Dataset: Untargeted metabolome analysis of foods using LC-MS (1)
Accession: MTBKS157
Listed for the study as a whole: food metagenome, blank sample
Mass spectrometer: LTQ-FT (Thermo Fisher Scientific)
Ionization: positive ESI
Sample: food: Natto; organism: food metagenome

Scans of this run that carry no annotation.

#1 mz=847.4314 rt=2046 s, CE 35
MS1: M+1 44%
Very strong (70-100%): 830.471 / 585.381 / 606.242 / 829.549. Strong (30-70%): 568.340 / 491.231. Medium (10-30%): 344.254 / 263.118 / 589.243 / 734.465 / 455.295 / 812.454 / 828.877 / 572.393.

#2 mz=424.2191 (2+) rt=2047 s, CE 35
Very strong (70-100%): 585.371 / 415.522. Strong (30-70%): 263.125 / 568.372 / 606.268 / 734.480 / 407.045 / 471.272 / 377.189 / 401.464. Medium (10-30%): 333.303 / 586.390 / 392.817 / 242.248.

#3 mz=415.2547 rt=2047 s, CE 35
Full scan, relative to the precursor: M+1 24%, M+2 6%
Very strong (70-100%): 298.182. Medium (10-30%): 217.175 / 397.337 / 199.044 / 314.271. Weak (0-10%): 171.053 / 280.229 / 369.178 / 316.175 / 253.932 / 197.061.

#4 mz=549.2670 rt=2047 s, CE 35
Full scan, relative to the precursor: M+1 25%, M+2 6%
Very strong (70-100%): 331.182. Medium (10-30%): 313.211. Weak (0-10%): 531.358 / 460.326 / 530.435.

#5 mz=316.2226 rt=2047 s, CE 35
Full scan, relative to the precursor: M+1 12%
Very strong (70-100%): 199.027. Weak (0-10%): 171.023 / 227.084 / 298.113.

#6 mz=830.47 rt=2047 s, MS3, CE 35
Very strong (70-100%): 812.371 / 568.241. Strong (30-70%): 572.354 / 813.302 / 551.364. Medium (10-30%): 374.391 / 377.259 / 550.290 / 526.211 / 786.377 / 752.365 / 533.412 / 665.355 / 571.354.

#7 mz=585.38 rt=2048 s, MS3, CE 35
Very strong (70-100%): 568.385. Strong (30-70%): 550.214 / 551.245. Medium (10-30%): 455.244 / 344.213 / 522.258 / 523.381 / 567.505 / 540.234 / 242.209 / 500.334. Weak (0-10%): 357.221 / 472.400 / 533.385.

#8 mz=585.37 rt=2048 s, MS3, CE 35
Very strong (70-100%): 568.434. Strong (30-70%): 567.560. Medium (10-30%): 455.346 / 540.312 / 522.252 / 344.081 / 500.443 / 533.433 / 440.345 / 471.611 / 472.341 / 357.221. Weak (0-10%): 523.215 / 551.376.

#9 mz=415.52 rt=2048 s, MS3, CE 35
Very strong (70-100%): 398.271 / 406.682. Strong (30-70%): 384.099 / 263.236. Medium (10-30%): 407.329 / 401.316 / 392.696 / 377.473 / 341.954 / 400.502. Weak (0-10%): 324.675 / 333.118 / 288.219 / 393.547.

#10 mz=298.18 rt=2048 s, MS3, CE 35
Very strong (70-100%): 280.120. Strong (30-70%): 224.167 / 234.165. Medium (10-30%): 254.216. Weak (0-10%): 236.072 / 152.956 / 252.207.

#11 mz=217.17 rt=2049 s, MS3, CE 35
Very strong (70-100%): 71.970 / 171.052. Strong (30-70%): 198.873 / 117.986.

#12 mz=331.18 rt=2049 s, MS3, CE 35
Very strong (70-100%): 313.253. Medium (10-30%): 159.090 / 242.079. Weak (0-10%): 154.921 / 177.039 / 234.023.
